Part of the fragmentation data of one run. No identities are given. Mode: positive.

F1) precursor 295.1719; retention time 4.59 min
295.1711   999; 143.0520   18; 137.0413   12; 143.0846   9; 125.0955   8; 161.0964   8; 145.1005   6; 107.0488   5; 159.1161   5

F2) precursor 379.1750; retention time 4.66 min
319.1279   999; 347.1599   969; 347.1199   931; 335.0203   811; 365.0387   714; 361.1751   690; 361.1364   628; 363.0572   360; 75.0969   348; 361.2466   338; 239.9221   336; 294.6971   327; 209.1339   322; 202.1086   316

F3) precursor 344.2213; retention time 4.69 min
344.2204   999; 176.1065   103

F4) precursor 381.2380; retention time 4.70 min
381.2399   999; 366.1728   435; 317.1505   431; 164.1897   413; 260.1136   402; 71.0121   362; 88.0237   353; 194.8384   347; 99.0546   317; 80.9004   310

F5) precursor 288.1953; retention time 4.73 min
288.1949   999; 279.0224   8

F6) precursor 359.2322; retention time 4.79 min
359.2359   999; 205.1331   223; 135.0800   77; 161.0956   50; 341.2216   42; 107.0851   42; 164.1067   41; 342.2057   41; 133.1005   35; 149.0957   34; 196.1320   31; 176.1068   26; 178.1219   26; 312.1956   24

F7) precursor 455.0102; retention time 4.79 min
436.1838   999; 243.0880   657; 220.9542   587; 200.7641   450; 185.0455   401; 436.2344   400; 262.1465   392; 272.1346   386; 220.1315   377; 89.0652   371; 124.0765   368; 350.9574   368; 445.3822   364; 184.1604   360

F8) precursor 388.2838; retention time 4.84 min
388.2863   999; 370.2741   11; 326.2836   11

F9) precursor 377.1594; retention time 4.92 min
345.1437   999; 359.2316   959; 219.1120   819; 234.1487   531; 317.1503   508; 359.1602   424; 345.1827   343; 74.8837   333; 238.1629   313; 102.0806   268; 182.0185   264; 348.3554   256; 158.0079   249; 135.1168   243

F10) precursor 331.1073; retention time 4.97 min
331.1061   999; 330.2052   456; 331.1643   178; 330.2413   155; 331.2060   117; 331.0555   92; 331.2430   37; 330.1699   33; 330.1292   17; 331.2744   11; 330.0999   9

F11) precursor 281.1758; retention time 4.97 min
281.1738   999; 263.1633   105; 264.1668   23; 236.1638   10

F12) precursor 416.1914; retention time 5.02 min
193.1217   999; 291.1962   863; 175.1109   513; 398.2033   450; 398.1640   390; 303.1301   276; 247.9533   261; 152.0566   253; 398.2738   239; 83.9120   232; 150.0033   227; 379.7193   226; 127.1330   222; 291.3214   219

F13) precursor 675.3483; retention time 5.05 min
675.3466   999; 601.3465   238; 176.1064   201; 602.3499   174; 75.0387   50; 177.1100   35; 234.1119   28; 206.1173   23; 603.3557   17; 66.9275   9; 602.2677   5

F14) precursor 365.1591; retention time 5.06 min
347.1590   999; 333.1403   605; 333.2155   532; 337.1441   492; 347.2347   473; 287.0549   396; 319.1567   364; 119.0850   346; 189.1934   336; 260.1851   316; 64.9452   280

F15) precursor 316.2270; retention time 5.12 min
316.2257   999; 316.0300   192; 316.1932   106; 316.1577   79; 316.1254   73; 316.0911   62; 315.2130   49; 315.0885   35; 315.1721   34; 315.1123   29; 315.1374   27; 315.2481   7; 315.0186   6

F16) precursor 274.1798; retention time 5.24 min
274.1794   999; 272.1631   10

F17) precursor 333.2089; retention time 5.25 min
298.8803   999; 292.7773   994; 223.0820   901; 289.1950   890; 80.0382   877; 56.0588   817; 76.0516   805; 51.0608   775

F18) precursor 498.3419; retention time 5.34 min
498.3439   999; 114.0906   743; 86.0594   688; 480.3308   122; 96.0802   68; 462.3208   65; 68.0490   38; 151.0748   28; 147.1160   26; 444.3159   22; 164.1067   22; 95.0847   21; 349.2375   21; 285.2180   20

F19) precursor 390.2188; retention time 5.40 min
390.2204   999; 354.2413   23; 159.1163   5

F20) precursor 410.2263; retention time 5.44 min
410.2267   999; 372.2525   21; 373.2557   9; 154.0857   8; 310.1740   6; 164.1066   6; 208.1327   5

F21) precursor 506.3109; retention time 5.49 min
506.3127   999; 488.2993   358; 110.0959   261; 432.3090   69; 470.2876   41; 126.0909   36; 478.3185   26; 152.1429   18; 388.2048   18; 410.2161   18; 414.3017   18; 136.1116   13; 108.0805   12; 460.3073   8

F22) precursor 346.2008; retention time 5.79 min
346.2026   999; 229.1580   238; 118.0492   24; 211.1472   15; 169.1001   14; 328.1942   13; 95.0854   9; 288.1313   9; 302.1769   7; 336.0004   6

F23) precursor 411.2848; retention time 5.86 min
411.2879   999; 393.2737   179; 188.9089   125; 332.9508   35; 181.0254   20; 113.0597   8; 152.9330   8; 202.9259   8; 393.2049   6; 375.2665   6; 393.1747   5

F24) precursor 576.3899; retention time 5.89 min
166.1221   999; 576.3840   510; 558.3662   133; 167.1256   67; 560.3564   46; 559.3763   41

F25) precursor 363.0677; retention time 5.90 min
363.0692   999; 345.2175   199; 303.1293   179; 268.1676   170; 286.1786   162; 303.1620   161; 163.1102   147; 206.1171   143; 305.1372   142; 331.1286   132; 209.1735   130; 335.1640   128; 252.1473   125; 344.2223   124

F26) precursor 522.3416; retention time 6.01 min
522.3446   999; 504.3324   236; 434.3256   202; 110.0959   117; 57.9064   46; 392.1531   43; 252.9055   43; 57.9144   41; 465.2290   40; 460.9047   40; 113.9054   39; 503.3763   39; 57.9105   38; 67.8929   38

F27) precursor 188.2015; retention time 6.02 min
168.0566   999; 140.0616   356; 163.0538   90; 139.0540   50; 166.0407   50; 164.0619   45; 184.0517   38; 182.0723   31; 176.0622   27; 185.0392   27; 156.0565   25

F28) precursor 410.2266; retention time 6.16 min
410.2281   999; 373.2553   16; 208.1325   14; 372.2532   13; 154.0861   12; 133.1008   10; 391.2280   10; 159.1157   9; 112.1118   8; 84.9898   7; 164.1067   7; 336.1825   7; 111.0803   6; 173.1334   6

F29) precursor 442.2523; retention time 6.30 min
410.2263   999; 316.1170   384; 409.2334   371; 442.2483   269; 317.1204   182; 284.0935   98; 242.0819   81; 424.2866   79; 174.0554   59; 286.1080   58; 411.2301   52; 176.1078   49; 327.0962   34; 190.0610   33

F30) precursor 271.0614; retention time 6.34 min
271.0592   999; 251.0482   7

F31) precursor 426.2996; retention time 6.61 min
426.3031   999; 408.2906   31; 288.1942   29; 192.1381   10; 408.0031   8; 407.2208   5; 165.0910   5; 226.1665   5

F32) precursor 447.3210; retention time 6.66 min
447.3253   999; 429.3099   214; 184.1326   109; 170.1170   48; 210.1480   40; 203.1424   22; 208.1327   19; 226.1431   17; 430.2916   16; 205.1580   12; 228.1583   12; 187.1472   9; 161.1313   9; 260.1995   8

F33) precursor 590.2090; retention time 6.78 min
196.1327   999; 136.1116   228; 197.1360   176; 166.1222   32; 137.1150   31; 590.2069   30; 178.1221   22

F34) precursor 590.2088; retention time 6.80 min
196.1327   999; 136.1115   212; 197.1361   146; 122.0959   46; 166.1221   25; 137.1151   24

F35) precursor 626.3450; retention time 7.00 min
446.2802   999; 428.2692   388; 284.1766   304; 249.1034   133; 266.1658   111; 446.2295   79; 306.1973   78; 324.2077   66; 626.3525   52; 130.0413   52; 145.1006   48; 428.2191   44; 392.2945   40; 294.1604   39

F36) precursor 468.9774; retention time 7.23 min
468.9769   999; 174.0672   114; 169.0128   52; 175.0749   47; 186.0156   18; 342.0722   12; 326.9505   11; 300.9713   11; 324.0622   5

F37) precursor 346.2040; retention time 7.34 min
346.2057   999; 194.0840   934; 176.0734   919; 298.2003   477; 328.1930   319; 158.0628   249; 128.0701   179; 135.1162   114; 110.0594   106; 159.0470   98; 280.1915   51; 129.0546   43; 153.1275   29; 336.0021   25

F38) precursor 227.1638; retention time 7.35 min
199.1115   999

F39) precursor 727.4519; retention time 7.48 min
727.4510   999; 523.3358   192; 709.4393   172; 710.4429   33; 691.4252   30; 524.3413   11; 696.7852   8; 108.1117   8; 516.2231   8; 212.1646   8; 430.3950   8; 483.3583   8; 408.0841   7; 378.0456   7

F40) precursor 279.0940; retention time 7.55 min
279.0938   999; 251.1422   27; 219.1358   27; 261.1436   25; 219.0555   24; 219.0993   24; 233.1333   23; 237.1280   20; 137.0590   19; 204.0427   18; 251.1057   18; 247.1321   18; 223.1105   17; 234.1354   14

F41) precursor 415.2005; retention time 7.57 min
415.2020   999; 226.1798   43; 227.1837   12; 284.1768   10; 286.1734   10; 397.2711   10; 398.2656   9; 396.2678   9; 378.2980   9; 208.1687   7; 285.1787   7; 344.2178   6

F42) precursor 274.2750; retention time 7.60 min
274.2729   999; 256.2634   11; 256.1406   7; 256.1758   6; 106.0856   5

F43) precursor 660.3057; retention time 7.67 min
480.2422   999; 462.2315   532; 318.1375   223; 249.1035   173; 300.1272   164; 292.1458   97; 130.0414   87; 444.2643   74; 426.2560   70; 340.1575   52; 480.1884   48; 256.1704   45; 145.1014   44; 95.0857   36

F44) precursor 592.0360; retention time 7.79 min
372.1476   999; 592.0345   561; 374.1447   396; 258.1246   262; 574.0238   79; 454.0714   72; 354.1373   71; 96.0801   53; 429.9916   46; 260.1216   41; 373.1517   41; 240.1151   39; 411.9802   31; 356.1347   29

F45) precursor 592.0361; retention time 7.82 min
372.1476   999; 592.0343   547; 374.1448   378; 258.1245   264; 454.0714   70; 574.0233   66; 354.1368   60; 96.0802   51; 260.1209   51; 429.9904   44; 240.1147   40; 411.9786   40; 556.0664   34; 110.0960   29

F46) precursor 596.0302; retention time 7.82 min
374.1446   999; 596.0294   582; 375.1477   395; 376.1420   363; 373.1506   270; 372.1474   263; 258.1242   188; 260.1215   180; 456.0693   84; 356.1330   78; 259.1283   72; 96.0802   71; 578.0159   70; 377.1450   55

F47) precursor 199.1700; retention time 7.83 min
193.0642   999; 187.0536   650; 169.0642   229; 179.0484   152; 165.0692   131; 175.0537   77; 189.0695   67; 174.0452   53; 199.1680   47; 145.0643   37; 155.0486   37; 191.0491   28; 127.0541   23; 163.0535   21

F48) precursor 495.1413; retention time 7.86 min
145.1008   999; 159.1161   943; 477.2636   792; 212.9771   768; 93.0694   766; 287.1992   675; 133.1010   660; 102.0491   643; 119.0846   622; 117.0693   596; 131.0846   594; 81.0694   589; 121.1005   569; 171.1166   563

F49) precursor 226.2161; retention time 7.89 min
226.2158   999; 226.0773   659; 226.1880   21; 226.1328   17; 226.1753   15; 225.0659   14; 226.1952   14; 226.0502   10; 226.0377   7

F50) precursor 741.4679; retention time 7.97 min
741.4650   999; 681.4480   188; 682.4489   151; 725.4697   91; 724.4692   87; 563.3931   65; 553.8812   42; 162.7970   41; 519.0786   40; 573.3576   40; 346.8715   39; 377.1770   38; 141.1271   38; 242.1135   37

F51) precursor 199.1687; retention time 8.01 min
193.0643   999; 187.0537   714; 169.0641   220; 179.0485   176; 165.0695   121; 175.0536   86; 174.0462   52; 189.0702   48; 155.0492   37; 191.0489   29; 145.0645   25; 163.0536   24; 171.0796   22

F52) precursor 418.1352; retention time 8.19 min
407.9948   999; 418.1321   976; 344.0042   282; 195.2373   282; 58.9328   263; 243.1315   248; 145.9064   245; 212.2211   245; 66.9785   238; 63.0152   228; 212.2013   222; 91.0408   217; 77.0844   210

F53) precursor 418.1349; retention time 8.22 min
418.1321   999; 236.1487   637; 407.9975   470; 78.9139   190; 59.9985   157; 405.6872   149; 65.9901   145; 81.9047   143; 74.0550   133

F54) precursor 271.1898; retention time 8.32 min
211.1474   999; 253.1571   967; 211.1113   847; 229.1210   764; 251.0485   760; 225.1635   739; 213.1271   703; 243.1345   630; 215.1062   617; 197.0952   571; 197.1314   565; 229.1572   552; 201.0898   532; 253.1213   505

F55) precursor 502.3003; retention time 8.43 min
440.2838   999; 180.1015   840; 484.3064   796; 458.2954   756; 112.1118   559; 484.1318   511; 82.0646   483; 255.1378   400; 64.9193   392; 390.9847   363; 483.3672   359; 61.0765   350; 314.8859   340; 399.8114   340

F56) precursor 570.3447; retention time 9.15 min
184.0725   999; 104.1063   419; 185.0761   355; 186.0770   205; 105.1096   127; 570.3464   96; 86.0957   48; 552.3326   31; 124.9994   26

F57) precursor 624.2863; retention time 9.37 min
526.3101   999; 525.3151   695; 624.2854   425; 508.2995   217; 527.3124   174; 606.2758   127; 507.3046   123; 605.2809   66; 156.1013   64; 490.2881   55; 588.2650   47; 434.2625   45; 489.2914   32; 509.3029   28

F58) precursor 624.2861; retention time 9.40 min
526.3099   999; 624.2853   433; 525.3149   263; 508.2990   177; 606.2753   121; 588.2654   59; 490.2882   50; 156.1016   42; 434.2626   40; 507.3048   31; 532.2375   26; 524.3131   26

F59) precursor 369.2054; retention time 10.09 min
369.2074   999; 199.1113   382; 249.1115   369; 149.0594   344; 327.0773   306; 217.0855   241; 277.1582   232; 269.1530   180; 337.1795   171; 223.1116   146; 319.1687   134; 309.1847   104; 189.0903   94; 351.1959   91

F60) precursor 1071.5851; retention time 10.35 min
1071.5837   999; 689.3485   289; 790.4444   233; 305.1347   223; 789.4366   202; 690.3614   157; 1054.5985   94; 306.1374   84; 405.2245   80; 405.1852   69; 406.2273   58; 407.2029   55; 68.0944   54; 851.5653   54

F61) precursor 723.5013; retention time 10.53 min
705.4962   999; 123.0795   813; 149.0958   797; 385.2150   742; 363.0572   690; 145.1007   678; 159.1150   546; 157.0999   542; 363.2501   535; 95.0843   531; 299.1646   531; 431.1302   510; 184.8169   501; 479.4730   501

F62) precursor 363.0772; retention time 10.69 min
363.0765   999; 348.0533   5

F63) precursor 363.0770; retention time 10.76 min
363.0767   999; 331.2619   9; 348.0527   6

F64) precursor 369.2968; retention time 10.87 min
360.0003   999; 351.2700   762; 351.2328   633; 133.1011   585; 147.1174   572; 109.1005   557; 95.0854   548; 135.1166   547; 159.1161   544; 163.1117   527; 121.1007   514; 361.0042   487; 119.0852   456; 123.1167   438

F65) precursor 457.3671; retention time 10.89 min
457.3718   999; 109.1007   305; 97.1005   242; 121.1007   210; 439.3626   181; 123.1159   179; 95.0847   176; 137.1321   172; 107.0849   162; 135.1159   160; 83.0848   155; 133.1005   154; 275.1614   151; 69.0694   149

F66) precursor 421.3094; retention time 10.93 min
421.3110   999; 173.0956   397; 403.2989   313; 265.1579   238; 199.1112   200; 83.0850   127; 109.1008   119; 171.0800   111; 239.1428   99; 319.2041   97; 225.1264   87; 95.0851   85; 211.1473   82; 213.1266   81

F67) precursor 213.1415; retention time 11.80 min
213.1412   999; 195.1307   107; 145.0422   94; 197.1100   51; 129.0473   25; 179.0997   13; 147.0217   12; 131.0259   8

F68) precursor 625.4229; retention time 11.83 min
331.1295   999; 387.1911   242; 625.4155   208; 171.0146   130; 155.0185   53; 246.7697   53; 344.3923   52; 113.0954   51; 391.3899   51; 109.9375   50; 331.3568   49; 197.2331   49; 79.0984   49; 563.9615   48

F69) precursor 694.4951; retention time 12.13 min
551.3264   999; 495.2643   932; 676.6016   542; 675.6007   398; 607.3880   335; 677.6037   253; 439.3151   194; 440.3201   134; 69.0441   117; 171.0126   115; 663.4491   88; 694.5015   86; 678.5903   72; 439.2022   67

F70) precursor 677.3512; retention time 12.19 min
677.3505   999; 557.4026   35; 255.2322   14; 269.2482   9; 610.8124   8; 102.8874   8; 671.0514   7; 648.9528   7; 283.2635   7; 116.0073   6; 551.2947   6; 79.9038   6; 111.1323   6; 60.0658   6

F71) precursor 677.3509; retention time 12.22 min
677.3507   999; 557.4017   21; 621.2346   8; 313.8055   8; 150.0049   7; 301.2675   7; 259.2191   7; 69.9392   7; 136.1401   7; 479.1873   7; 397.0454   7; 242.8976   6; 82.9386   6; 107.9962   6

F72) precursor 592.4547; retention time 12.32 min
592.4532   999; 334.2338   383; 354.6845   51; 380.2950   39; 193.0374   37; 254.0952   35; 336.8988   34; 326.9089   33; 254.9374   33; 318.9212   33; 577.9851   30; 59.9457   29; 572.6160   29; 60.9672   28

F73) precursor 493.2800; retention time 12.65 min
413.3225   999; 367.1872   292; 281.1241   73; 363.8048   54; 150.8148   53; 483.3320   52; 75.8869   52; 350.1898   51; 351.4246   51; 81.0041   50; 278.2564   49; 152.0377   49; 429.0996   48; 111.8797   48

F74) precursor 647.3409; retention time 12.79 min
647.3386   999; 71.9267   54; 527.3897   27; 72.0382   17; 528.3931   9

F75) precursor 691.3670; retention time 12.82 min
691.3654   999; 571.4153   25; 76.9300   17; 675.6006   13; 572.4207   8; 439.3165   5

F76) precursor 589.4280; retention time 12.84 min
589.4270   999; 588.5504   636; 589.5511   174; 589.3100   13; 589.2587   11; 588.4761   11; 589.3534   10; 588.3781   6

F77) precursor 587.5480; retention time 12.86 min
587.5470   999; 587.4305   15; 587.3793   10; 587.4742   8

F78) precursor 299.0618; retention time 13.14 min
282.2783   999; 219.8882   66; 253.1320   46; 222.1282   45; 243.8073   43; 132.0667   42; 162.9979   42; 163.1262   40; 88.9596   39; 208.7576   37

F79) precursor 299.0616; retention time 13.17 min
282.2787   999; 162.9977   92; 118.1012   59; 96.8541   55; 259.0593   51; 231.1706   51; 268.1759   50; 185.0393   47

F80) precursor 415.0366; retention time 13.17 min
344.9747   999; 91.0568   534; 415.0324   321; 114.0727   189; 119.0847   159; 367.9910   123; 362.9850   110; 326.9680   64; 357.1486   41; 344.9379   30; 306.2383   28; 66.8976   23; 345.0146   22; 105.0446   20

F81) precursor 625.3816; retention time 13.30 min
513.2546   999; 457.1928   505; 171.0132   186; 401.1359   147; 57.0280   81; 338.8600   54; 149.1314   53; 352.0174   53; 200.2265   51; 107.1010   51; 79.1077   49; 614.0647   47; 106.0478   47; 208.1761   45

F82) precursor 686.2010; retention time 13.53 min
361.0251   999; 359.0273   910; 239.0942   513; 360.0275   476; 167.0548   351; 91.0569   339; 357.0666   304; 299.0610   232; 225.0424   224; 355.0687   224; 241.0913   200; 240.0951   159; 431.0858   156; 114.0727   150

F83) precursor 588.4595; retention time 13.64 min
588.4611   999; 348.2495   235; 520.2582   55; 407.1869   14; 543.8541   14; 63.9131   13; 347.8460   13; 438.9366   13; 198.8753   13; 148.9327   13; 127.1311   12; 312.7645   12; 68.9150   12; 55.8967   10

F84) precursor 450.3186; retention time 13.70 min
360.3224   999; 450.3177   980; 358.3070   217; 404.3088   83; 50.0349   39; 328.0455   22; 72.0984   21

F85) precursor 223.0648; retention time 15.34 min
223.0612   999; 177.0911   383; 205.1221   279; 205.0855   250; 163.0751   246; 163.1111   234; 195.1172   136; 93.0134   124

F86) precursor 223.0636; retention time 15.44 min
223.0619   999; 205.1220   183; 177.0910   173; 163.0743   133; 205.0857   127; 195.1172   126; 149.0602   121; 115.1095   91; 165.0907   87; 205.0138   83; 114.8826   80; 149.0967   77; 77.9767   77; 195.0804   75

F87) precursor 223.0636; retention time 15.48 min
223.0612   999; 177.0909   350; 205.1223   279; 195.0789   186; 163.0749   173; 217.0632   107; 139.0391   106; 180.0621   105; 187.1387   101; 195.1154   99; 78.0662   97; 149.0598   94; 101.9379   94; 165.9288   94

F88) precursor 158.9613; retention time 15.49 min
131.0851   999; 144.0919   306; 131.0485   262; 99.0790   182; 76.0611   170

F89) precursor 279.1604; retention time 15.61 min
233.1159   999; 149.0224   957; 167.0327   952; 219.1010   867; 261.1109   850; 205.0849   752; 215.1048   689; 279.1612   653; 204.0421   619; 191.1042   431; 177.0909   417; 84.1139   362; 52.9354   353; 215.0674   329

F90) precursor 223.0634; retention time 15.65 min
223.0616   999; 205.0861   221; 177.0909   216; 177.1268   206; 196.0383   156; 163.0743   149; 163.1113   147; 149.0603   147; 205.1222   137; 54.0387   134; 149.0956   105; 195.1159   105; 191.0708   98; 135.0800   93

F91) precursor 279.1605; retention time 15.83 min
149.0230   999; 233.1179   986; 279.1599   817; 167.0335   615; 205.0863   580; 194.9852   408; 219.0996   361; 264.7926   328; 159.0794   324; 204.0437   315; 125.8851   308; 63.9391   275; 116.0252   275

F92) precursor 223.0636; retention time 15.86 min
223.0622   999; 177.0906   147; 207.0323   102; 177.0545   87; 205.1225   82; 150.0053   79; 195.1160   76; 195.0648   72; 205.0847   69; 149.0594   47; 189.2313   44; 110.9821   43; 151.8454   42

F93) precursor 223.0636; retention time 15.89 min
223.0620   999; 207.0312   117; 177.0897   103; 163.0745   82; 205.1208   64; 149.0958   60; 205.0843   59; 163.1107   57; 177.0533   44; 177.1265   40; 205.0470   39; 161.9779   36; 73.9999   36; 82.0764   35

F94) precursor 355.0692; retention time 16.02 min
91.0568   999; 355.0688   639; 285.0089   511; 303.0190   430; 286.9878   348; 268.9779   236; 114.0726   118; 304.9994   106; 109.0673   55; 143.0903   47; 127.9895   45; 152.0372   44; 80.9754   42; 231.1010   41

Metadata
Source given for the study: environmental samples
Mass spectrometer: LTQ Orbitrap Elite
Study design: Marine dissolved organic matter was collected from a pier over a diel cycle in 2022 and profiled by non-targeted LC-MS/MS in positive mode.
Setting: coastal pier, diel sampling
Material: seawater dissolved organic matter
Method: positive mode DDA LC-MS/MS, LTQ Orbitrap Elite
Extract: PPL solid-phase extraction
Dataset: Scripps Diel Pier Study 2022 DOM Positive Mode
